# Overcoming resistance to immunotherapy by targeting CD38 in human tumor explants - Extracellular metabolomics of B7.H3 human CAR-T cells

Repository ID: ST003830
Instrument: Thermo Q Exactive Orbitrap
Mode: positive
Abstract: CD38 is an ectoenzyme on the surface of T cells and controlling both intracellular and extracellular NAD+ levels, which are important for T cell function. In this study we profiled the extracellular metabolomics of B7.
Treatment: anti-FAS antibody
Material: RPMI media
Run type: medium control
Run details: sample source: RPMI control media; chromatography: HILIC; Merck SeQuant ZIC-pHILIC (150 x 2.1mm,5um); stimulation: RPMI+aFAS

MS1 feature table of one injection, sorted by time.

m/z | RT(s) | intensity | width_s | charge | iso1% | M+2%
275.073 | 587 | 5.5e5 | 7 | - | - | -
154.044 | 587 | 2.8e5 | 91 | - | - | -
224.067 | 588 | 1.0e6 | 8 | - | - | -
315.154 | 588 | 8.5e5 | 13 | - | - | -
243.074 | 588 | 6.9e5 | 7 | - | - | -
152.047 | 588 | 6.9e5 | 102 | - | - | -
115.075 | 588 | 4.7e5 | 55 | - | - | -
252.108 | 588 | 4.5e5 | 15 | - | - | -
152.082 | 588 | 3.6e5 | 17 | - | - | -
300.645 | 590 | 1.9e6 | 102 | - | - | -
130.045 | 590 | 1.3e6 | 12 | - | - | -
148.068 | 590 | 1.2e6 | 9 | - | - | -
194.085 | 590 | 1.0e6 | 77 | - | - | -
258.110 | 590 | 9.8e5 | 5 | - | - | -
216.063 | 590 | 6.9e5 | 12 | - | - | -
300.130 | 590 | 6.4e5 | 14 | - | - | -
912.799 | 590 | 5.1e5 | 10 | - | - | -
170.042 | 590 | 4.8e5 | 12 | - | - | -
155.107 | 590 | 4.7e5 | 27 | - | - | -
131.163 | 590 | 3.1e5 | 25 | - | - | -
164.092 | 591 | 1.8e6 | 13 | - | - | -
149.058 | 591 | 1.3e6 | 10 | - | - | -
317.083 | 591 | 1.1e6 | 10 | - | - | -
159.069 | 591 | 4.9e5 | 9 | - | - | -
262.051 | 591 | 3.6e5 | 13 | - | - | -
187.144 | 591 | 3.5e5 | 76 | - | - | -
178.123 | 591 | 3.5e5 | 53 | - | - | -
213.094 | 591 | 3.1e5 | 38 | - | - | -
142.087 | 591 | 2.6e5 | 109 | - | - | -
70.065 | 592 | 9.0e5 | 6 | - | - | -
89.055 | 592 | 6.9e5 | 10 | - | - | -
194.118 | 592 | 6.7e5 | 147 | - | - | -
339.065 | 592 | 6.5e5 | 10 | - | - | -
215.114 | 592 | 5.3e5 | 14 | - | - | -
912.932 | 592 | 3.6e5 | 13 | - | - | -
152.034 | 592 | 3.4e5 | 10 | - | - | -
109.076 | 592 | 3.4e5 | 32 | - | - | -
126.066 | 592 | 2.9e5 | 126 | - | - | -
130.046 | 593 | 9.3e5 | 9 | - | - | -
153.071 | 593 | 6.3e5 | 10 | - | - | -
85.029 | 593 | 6.2e5 | 13 | - | - | -
176.110 | 593 | 5.0e5 | 10 | - | - | -
212.005 | 593 | 4.7e5 | 12 | - | - | -
361.059 | 593 | 3.7e5 | 9 | - | - | -
177.090 | 593 | 3.1e5 | 7 | - | - | -
169.058 | 594 | 3.0e6 | 5 | - | - | -
214.059 | 594 | 2.3e6 | 10 | - | - | -
258.110 | 594 | 2.1e6 | 5 | - | - | -
192.024 | 594 | 1.9e6 | 10 | - | - | -
229.118 | 594 | 1.8e6 | 5 | - | - | -
148.065 | 594 | 1.6e6 | 12 | - | - | -
295.114 | 594 | 1.3e6 | 5 | - | - | -
146.093 | 594 | 1.2e6 | 8 | - | - | -
273.108 | 594 | 7.8e5 | 5 | - | - | -
148.012 | 594 | 6.7e5 | 10 | - | - | -
249.108 | 594 | 6.7e5 | 9 | - | - | -
290.123 | 594 | 6.6e5 | 65 | - | - | -
107.065 | 594 | 5.8e5 | 9 | - | - | -
147.084 | 594 | 5.5e5 | 12 | - | - | -
130.098 | 594 | 5.0e5 | 18 | - | - | -
158.093 | 594 | 4.6e5 | 13 | - | - | -
211.057 | 594 | 4.3e5 | 9 | - | - | -
247.093 | 594 | 3.9e5 | 16 | - | - | -
332.667 | 594 | 3.2e5 | 10 | - | - | -
172.061 | 594 | 3.0e5 | 17 | - | - | -
125.108 | 594 | 2.6e5 | 72 | - | - | -
123.040 | 595 | 2.8e6 | 76 | 1 | 6 | -
115.087 | 595 | 1.8e6 | 14 | - | - | -
200.103 | 595 | 9.9e5 | 14 | - | - | -
269.026 | 595 | 7.8e5 | 13 | - | - | -
299.037 | 595 | 7.2e5 | 12 | - | - | -
141.066 | 595 | 6.8e5 | 13 | - | - | -
160.074 | 595 | 6.0e5 | 13 | - | - | -
133.097 | 595 | 6.0e5 | 14 | - | - | -
387.191 | 595 | 2.7e5 | 10 | - | - | -
302.135 | 595 | 2.7e5 | 14 | - | - | -
319.161 | 597 | 2.3e6 | 15 | 1 | 17 | -
177.101 | 597 | 1.0e6 | 12 | - | - | -
321.140 | 597 | 9.8e5 | 33 | - | - | -
912.667 | 597 | 4.7e5 | 7 | - | - | -
226.038 | 597 | 4.3e5 | 14 | - | - | -
148.110 | 597 | 4.3e5 | 8 | - | - | -
82.014 | 597 | 3.5e5 | 65 | - | - | -
200.056 | 597 | 3.3e5 | 18 | - | - | -
114.055 | 598 | 1.4e6 | 15 | - | - | -
292.643 | 598 | 4.8e5 | 10 | - | - | -
249.145 | 598 | 3.1e5 | 16 | - | - | -
290.269 | 598 | 2.8e5 | 80 | - | - | -
141.114 | 598 | 2.8e5 | 14 | - | - | -
220.067 | 598 | 2.6e5 | 6 | - | - | -
241.130 | 599 | 2.2e6 | 14 | - | - | -
259.140 | 599 | 1.9e6 | 21 | - | - | -
285.119 | 599 | 1.3e6 | 12 | - | - | -
332.193 | 599 | 1.1e6 | 10 | - | - | -
185.104 | 599 | 9.0e5 | 13 | - | - | -
325.049 | 599 | 4.0e5 | 5 | - | - | -
303.067 | 599 | 3.8e5 | 6 | - | - | -
294.985 | 600 | 3.5e5 | 13 | - | - | -
302.123 | 600 | 2.7e5 | 74 | - | - | -
178.009 | 601 | 1.6e6 | 12 | - | - | -
273.003 | 601 | 1.6e6 | 12 | - | - | -
245.077 | 601 | 4.6e5 | 12 | - | - | -
307.064 | 601 | 3.0e5 | 7 | - | - | -
271.140 | 602 | 1.6e6 | 13 | 1 | 14 | -
311.034 | 602 | 4.3e5 | 8 | - | - | -
197.041 | 602 | 4.2e5 | 13 | - | - | -
327.076 | 602 | 3.6e5 | 9 | - | - | -
242.133 | 602 | 3.0e5 | 9 | - | - | -
139.055 | 603 | 2.9e6 | 9 | - | - | -
238.092 | 603 | 2.0e6 | 14 | 1 | 9 | -
177.062 | 603 | 1.8e6 | 9 | - | - | -
202.071 | 603 | 1.2e6 | 14 | - | - | -
356.155 | 603 | 9.0e5 | 39 | - | - | -
157.061 | 603 | 7.7e5 | 9 | - | - | -
289.052 | 603 | 6.9e5 | 9 | - | - | -
218.114 | 603 | 5.3e5 | 12 | - | - | -
92.047 | 603 | 4.3e5 | 8 | - | - | -
272.088 | 603 | 3.1e5 | 6 | - | - | -
173.104 | 603 | 2.7e5 | 45 | - | - | -
74.024 | 605 | 1.9e6 | 9 | - | - | -
215.018 | 605 | 1.2e6 | 9 | - | - | -
260.074 | 605 | 6.0e5 | 18 | - | - | -
212.022 | 605 | 3.0e5 | 7 | - | - | -
280.102 | 605 | 2.8e5 | 68 | - | - | -
130.159 | 606 | 2.2e6 | 146 | - | - | -
109.101 | 606 | 5.8e5 | 121 | - | - | -
123.055 | 606 | 4.0e5 | 145 | - | - | -
321.078 | 606 | 3.2e5 | 10 | - | - | -
348.022 | 607 | 4.7e5 | 18 | - | - | -
172.116 | 607 | 4.3e5 | 78 | - | - | -
191.139 | 607 | 3.5e5 | 18 | - | - | -
166.063 | 608 | 1.2e6 | 9 | - | - | -
228.196 | 608 | 9.1e5 | 149 | - | - | -
166.062 | 608 | 4.6e5 | 10 | - | - | -
370.004 | 608 | 2.9e5 | 18 | - | - | -
273.119 | 609 | 2.0e6 | 12 | 1 | 10 | -
168.138 | 609 | 5.4e5 | 136 | - | - | -
299.135 | 609 | 3.5e5 | 16 | - | - | -
235.129 | 609 | 2.8e5 | 14 | - | - | -
287.110 | 610 | 6.2e5 | 13 | - | - | -
125.038 | 610 | 4.5e5 | 75 | - | - | -
375.086 | 610 | 2.9e5 | 14 | - | - | -
124.041 | 612 | 4.2e5 | 68 | - | - | -
292.103 | 613 | 2.4e6 | 16 | 1 | 13 | -
210.035 | 613 | 1.1e6 | 15 | - | - | -
148.072 | 613 | 7.0e5 | 12 | - | - | -
273.130 | 613 | 5.6e5 | 12 | - | - | -
141.051 | 613 | 4.7e5 | 51 | - | - | -
232.129 | 613 | 4.0e5 | 9 | - | - | -
301.053 | 613 | 3.8e5 | 12 | - | - | -
332.095 | 613 | 2.9e5 | 9 | - | - | -
335.156 | 614 | 1.2e6 | 16 | 1 | 16 | -
383.085 | 614 | 6.6e5 | 10 | - | - | -
181.083 | 614 | 6.3e5 | 10 | - | - | -
314.009 | 614 | 2.9e5 | 15 | - | - | -
353.104 | 614 | 2.8e5 | 14 | - | - | -
188.053 | 615 | 1.8e6 | 16 | - | - | -
192.068 | 615 | 6.6e5 | 18 | - | - | -
292.027 | 615 | 6.0e5 | 15 | - | - | -
855.811 | 615 | 2.8e5 | 7 | - | - | -
381.080 | 615 | 2.7e5 | 18 | - | - | -
270.045 | 616 | 2.8e6 | 17 | - | - | -
275.135 | 616 | 2.3e6 | 12 | 1 | 13 | -
298.101 | 616 | 1.5e6 | 9 | - | - | -
269.048 | 616 | 7.6e5 | 20 | - | - | -
244.048 | 616 | 6.9e5 | 14 | - | - | -
314.075 | 616 | 5.7e5 | 8 | - | - | -
190.082 | 616 | 5.5e5 | 10 | - | - | -
166.056 | 616 | 3.1e5 | 20 | - | - | -
72.044 | 616 | 3.0e5 | 22 | - | - | -
921.944 | 616 | 2.9e5 | 20 | - | - | -
263.135 | 617 | 2.1e6 | 12 | 1 | 11 | -
74.097 | 617 | 8.6e5 | 133 | - | - | -
361.102 | 617 | 5.7e5 | 9 | - | - | -
349.172 | 617 | 5.4e5 | 13 | - | - | -
339.121 | 617 | 5.3e5 | 15 | - | - | -
343.161 | 617 | 3.0e5 | 15 | - | - | -
272.113 | 617 | 2.7e5 | 48 | - | - | -
292.142 | 618 | 1.5e6 | 78 | - | - | -
175.083 | 618 | 1.0e6 | 12 | - | - | -
247.129 | 618 | 4.4e5 | 12 | - | - | -
167.068 | 620 | 1.1e6 | 20 | - | - | -
279.155 | 620 | 3.9e5 | 24 | - | - | -
320.035 | 620 | 3.8e5 | 16 | - | - | -
351.151 | 620 | 3.5e5 | 17 | - | - | -
316.125 | 621 | 5.2e5 | 16 | - | - | -
166.127 | 621 | 4.5e5 | 25 | - | - | -
262.038 | 622 | 1.5e6 | 13 | 1 | 10 | -
88.076 | 622 | 1.2e6 | 97 | - | - | -
166.083 | 622 | 3.9e5 | 17 | - | - | -
166.047 | 622 | 2.8e5 | 16 | - | - | -
366.084 | 622 | 2.7e5 | 15 | - | - | -
166.064 | 623 | 1.7e6 | 13 | - | - | -
294.130 | 623 | 6.6e5 | 25 | - | - | -
171.149 | 623 | 3.9e5 | 98 | - | - | -
306.082 | 623 | 3.5e5 | 18 | - | - | -
147.084 | 623 | 3.2e5 | 27 | - | - | -
239.139 | 624 | 1.8e6 | 238 | 1 | 13 | -
360.150 | 624 | 1.3e6 | 18 | 1 | 15 | -
503.924 | 624 | 2.9e5 | 14 | 3 | 95 | -
166.016 | 625 | 3.3e5 | 13 | - | - | -
271.115 | 625 | 2.6e5 | 12 | - | - | -
298.053 | 627 | 2.7e6 | 16 | 1 | 11 | 9
144.982 | 627 | 9.8e5 | 70 | - | - | -
191.067 | 627 | 9.4e5 | 15 | - | - | -
255.009 | 627 | 9.0e5 | 13 | - | - | -
170.056 | 627 | 6.5e5 | 9 | - | - | -
289.151 | 627 | 5.7e5 | 14 | - | - | -
188.067 | 627 | 5.5e5 | 9 | - | - | -
236.077 | 627 | 5.2e5 | 13 | - | - | -
236.998 | 627 | 3.1e5 | 18 | - | - | -
323.109 | 627 | 2.8e5 | 10 | - | - | -
174.998 | 628 | 4.5e5 | 14 | - | - | -
332.045 | 628 | 4.1e5 | 16 | - | - | -
188.092 | 628 | 3.6e5 | 81 | - | - | -
241.155 | 628 | 3.1e5 | 115 | - | - | -
226.180 | 628 | 2.7e5 | 22 | - | - | -
210.061 | 629 | 3.1e6 | 15 | 1 | 8 | 6
192.050 | 629 | 1.7e6 | 13 | - | - | -
254.087 | 629 | 8.9e5 | 8 | - | - | -
235.057 | 629 | 7.1e5 | 15 | - | - | -
174.040 | 629 | 4.7e5 | 21 | - | - | -
442.100 | 629 | 3.7e5 | 7 | - | - | -
172.097 | 629 | 3.0e5 | 64 | - | - | -
230.030 | 629 | 2.8e5 | 8 | - | - | -
132.077 | 630 | 3.0e6 | 5 | - | - | -
133.061 | 630 | 2.2e6 | 10 | - | - | -
428.084 | 630 | 1.8e6 | 5 | - | - | -
446.095 | 630 | 1.7e6 | 3 | - | - | -
215.114 | 630 | 1.6e6 | 15 | - | - | -
190.108 | 630 | 1.5e6 | 74 | - | - | -
317.146 | 630 | 1.4e6 | 14 | - | - | -
364.122 | 630 | 1.3e6 | 15 | - | - | -
291.119 | 630 | 9.8e5 | 3 | - | - | -
295.114 | 630 | 9.4e5 | 7 | - | - | -
76.076 | 630 | 8.7e5 | 20 | - | - | -
233.027 | 630 | 6.8e5 | 10 | - | - | -
275.087 | 630 | 6.4e5 | 13 | - | - | -
268.103 | 630 | 6.4e5 | 10 | - | - | -
318.130 | 630 | 5.3e5 | 13 | - | - | -
277.103 | 630 | 4.8e5 | 5 | - | - | -
133.069 | 630 | 4.7e5 | 10 | - | - | -
259.092 | 630 | 4.0e5 | 24 | - | - | -
148.074 | 630 | 3.9e5 | 10 | - | - | -
473.036 | 630 | 3.7e5 | 7 | - | - | -
303.130 | 630 | 3.5e5 | 13 | - | - | -
258.110 | 630 | 3.5e5 | 13 | - | - | -
324.129 | 630 | 3.3e5 | 8 | - | - | -
410.074 | 630 | 3.3e5 | 13 | - | - | -
855.874 | 630 | 3.2e5 | 10 | - | - | -
289.140 | 630 | 3.2e5 | 15 | - | - | -
256.030 | 630 | 3.0e5 | 13 | - | - | -
154.075 | 630 | 3.0e5 | 10 | - | - | -
234.097 | 630 | 3.0e5 | 14 | - | - | -
122.081 | 630 | 2.8e5 | 38 | - | - | -
83.060 | 631 | 3.2e6 | 40 | - | - | -
231.098 | 631 | 1.3e6 | 13 | 1 | 10 | -
307.161 | 631 | 5.0e5 | 22 | - | - | -
228.062 | 631 | 4.8e5 | 12 | - | - | -
138.055 | 631 | 4.0e5 | 45 | - | - | -
278.087 | 632 | 2.7e6 | 14 | 1 | 13 | -
296.098 | 632 | 2.7e6 | 13 | 1 | 13 | -
206.066 | 632 | 5.8e5 | 13 | - | - | -
278.987 | 633 | 2.6e6 | 8 | 1 | 8 | 11
284.995 | 633 | 9.0e5 | 10 | - | - | -
241.015 | 633 | 8.6e5 | 12 | - | - | -
245.023 | 633 | 6.5e5 | 9 | - | - | -
240.930 | 633 | 6.0e5 | 12 | - | - | -
525.020 | 633 | 4.4e5 | 6 | - | - | -
156.066 | 633 | 3.0e5 | 38 | - | - | -
319.009 | 633 | 2.9e5 | 8 | - | - | -
151.984 | 635 | 2.4e6 | 9 | - | - | -
120.011 | 635 | 1.7e6 | 10 | - | - | -
74.024 | 635 | 9.1e5 | 9 | - | - | -
285.021 | 635 | 8.6e5 | 12 | - | - | -
481.056 | 635 | 8.4e5 | 7 | - | - | -
177.999 | 635 | 7.2e5 | 12 | - | - | -
304.027 | 635 | 6.8e5 | 9 | - | - | -
153.999 | 635 | 6.0e5 | 10 | - | - | -
371.058 | 635 | 5.7e5 | 8 | - | - | -
230.077 | 635 | 4.3e5 | 9 | - | - | -
224.004 | 635 | 3.6e5 | 9 | - | - | -
248.042 | 635 | 3.5e5 | 9 | - | - | -
353.047 | 635 | 2.9e5 | 5 | - | - | -
242.284 | 635 | 2.8e5 | 21 | - | - | -
271.027 | 635 | 2.7e5 | 10 | - | - | -
327.068 | 635 | 2.6e5 | 6 | - | - | -
195.026 | 636 | 9.0e5 | 10 | - | - | -
232.140 | 636 | 8.3e5 | 8 | - | - | -
153.979 | 636 | 2.6e5 | 8 | - | - | -
122.027 | 637 | 1.4e6 | 27 | - | - | -
318.202 | 637 | 1.1e6 | 10 | - | - | -
257.125 | 637 | 4.6e5 | 10 | - | - | -
196.010 | 637 | 4.2e5 | 9 | - | - | -
152.991 | 637 | 2.8e5 | 10 | - | - | -
186.160 | 638 | 2.7e5 | 16 | - | - | -
114.055 | 639 | 1.0e6 | 27 | - | - | -
293.098 | 639 | 7.6e5 | 8 | - | - | -
164.056 | 639 | 4.1e5 | 7 | - | - | -
262.104 | 640 | 8.2e5 | 10 | - | - | -
212.056 | 640 | 4.6e5 | 16 | - | - | -
218.066 | 640 | 3.3e5 | 31 | - | - | -
244.045 | 640 | 2.9e5 | 9 | - | - | -
678.866 | 640 | 2.6e5 | 5 | - | - | -
656.885 | 642 | 7.5e5 | 7 | - | - | -
276.155 | 642 | 5.0e5 | 14 | - | - | -
112.039 | 644 | 1.9e6 | 10 | 1 | 5 | -
203.007 | 644 | 9.2e5 | 22 | - | - | -
196.961 | 644 | 2.7e5 | 8 | - | - | -
314.108 | 645 | 2.5e6 | 13 | 1 | 10 | -
336.894 | 645 | 2.4e6 | 12 | 1 | 6 | -
414.885 | 645 | 1.7e6 | 10 | 1 | 13 | 10
357.934 | 645 | 1.1e6 | 12 | 1 | 17 | 13
400.901 | 645 | 1.1e6 | 9 | - | - | -
98.984 | 645 | 1.1e6 | 10 | - | - | -
433.888 | 645 | 9.5e5 | 9 | - | - | -
256.928 | 645 | 9.4e5 | 12 | - | - | -
140.011 | 645 | 4.7e5 | 9 | - | - | -
146.981 | 645 | 4.7e5 | 69 | - | - | -
152.034 | 645 | 3.2e5 | 21 | - | - | -
556.794 | 645 | 3.2e5 | 13 | - | - | -
620.801 | 645 | 3.2e5 | 10 | - | - | -
214.071 | 645 | 2.9e5 | 21 | - | - | -
396.861 | 645 | 2.7e5 | 15 | - | - | -
438.843 | 646 | 2.0e6 | 15 | - | - | -
300.984 | 646 | 5.3e5 | 14 | 1 | 18 | -
232.082 | 646 | 4.5e5 | 22 | - | - | -
399.905 | 646 | 2.7e5 | 10 | - | - | -
128.034 | 647 | 7.4e5 | 15 | - | - | -
476.828 | 647 | 3.0e5 | 16 | - | - | -
176.962 | 648 | 6.4e5 | 23 | - | - | -
148.043 | 648 | 5.4e5 | 23 | - | - | -
540.835 | 648 | 5.1e5 | 15 | - | - | -
146.027 | 648 | 3.3e5 | 44 | - | - | -
654.771 | 648 | 3.0e5 | 15 | - | - | -
333.082 | 650 | 3.1e5 | 14 | - | - | -
460.825 | 652 | 4.3e5 | 14 | - | - | -
358.876 | 652 | 4.2e5 | 19 | - | - | -
223.075 | 653 | 9.3e5 | 10 | - | - | -
142.948 | 654 | 6.9e5 | 34 | - | - | -
198.098 | 654 | 4.0e5 | 12 | - | - | -
495.221 | 654 | 3.4e5 | 12 | - | - | -
150.055 | 654 | 3.0e5 | 15 | - | - | -
203.053 | 655 | 6.4e5 | 9 | - | - | -
194.085 | 655 | 6.3e5 | 28 | - | - | -
248.114 | 655 | 4.1e5 | 8 | - | - | -
233.113 | 655 | 2.9e5 | 9 | - | - | -
380.858 | 657 | 4.0e5 | 13 | - | - | -
293.146 | 657 | 3.6e5 | 10 | - | - | -
295.150 | 658 | 2.8e5 | 19 | - | - | -
245.077 | 659 | 7.7e5 | 8 | - | - | -
300.083 | 659 | 6.6e5 | 9 | - | - | -
471.219 | 660 | 1.9e6 | 14 | 1 | 20 | -
525.222 | 660 | 6.6e5 | 9 | 1 | 25 | -
263.135 | 660 | 2.7e5 | 9 | - | - | -
110.071 | 661 | 7.0e5 | 53 | - | - | -
215.103 | 661 | 3.9e5 | 100 | - | - | -
170.093 | 661 | 3.3e5 | 13 | - | - | -
518.127 | 662 | 3.4e5 | 13 | - | - | -
379.128 | 662 | 2.6e5 | 12 | - | - | -
440.150 | 664 | 2.1e6 | 13 | - | - | -
457.131 | 664 | 1.3e6 | 14 | 1 | 17 | -
521.113 | 664 | 9.2e5 | 13 | 1 | 14 | -
415.149 | 664 | 7.9e5 | 13 | - | - | -
257.125 | 664 | 6.2e5 | 14 | - | - | -
265.112 | 664 | 4.9e5 | 23 | - | - | -
291.167 | 664 | 4.3e5 | 14 | - | - | -
142.123 | 664 | 3.8e5 | 146 | - | - | -
158.093 | 664 | 3.6e5 | 13 | - | - | -
345.157 | 664 | 3.1e5 | 13 | - | - | -
375.128 | 664 | 3.0e5 | 9 | - | - | -
202.124 | 664 | 2.9e5 | 10 | - | - | -
175.119 | 665 | 2.1e6 | 17 | 1 | 9 | -
341.164 | 665 | 1.9e6 | 9 | 2 | 27 | -
363.168 | 665 | 1.9e6 | 13 | 1 | 14 | -
519.124 | 665 | 1.4e6 | 13 | 1 | 29 | -
548.261 | 665 | 1.3e6 | 12 | 1 | 23 | -
301.149 | 665 | 5.5e5 | 20 | - | - | -
340.666 | 665 | 4.7e5 | 9 | - | - | -
70.065 | 665 | 4.3e5 | 21 | - | - | -
187.119 | 665 | 3.1e5 | 15 | - | - | -
359.154 | 666 | 2.0e6 | 14 | 1 | 14 | -
257.161 | 666 | 6.9e5 | 15 | - | - | -
84.292 | 666 | 5.5e5 | 14 | - | - | -
353.167 | 666 | 5.3e5 | 17 | - | - | -
351.151 | 666 | 4.4e5 | 17 | - | - | -
333.140 | 666 | 4.3e5 | 18 | - | - | -
245.125 | 666 | 4.2e5 | 14 | - | - | -
337.144 | 667 | 1.6e6 | 13 | - | - | -
247.104 | 667 | 1.6e6 | 13 | 1 | 9 | -
337.338 | 667 | 7.8e5 | 14 | - | - | -
317.146 | 667 | 7.1e5 | 20 | - | - | -
337.013 | 667 | 5.9e5 | 10 | - | - | -
260.113 | 667 | 5.4e5 | 17 | - | - | -
275.171 | 667 | 4.8e5 | 12 | - | - | -
70.064 | 667 | 3.3e5 | 10 | - | - | -
203.114 | 668 | 5.9e5 | 14 | - | - | -
337.211 | 668 | 5.1e5 | 14 | - | - | -
198.113 | 668 | 4.8e5 | 46 | - | - | -
362.172 | 668 | 4.6e5 | 13 | - | - | -
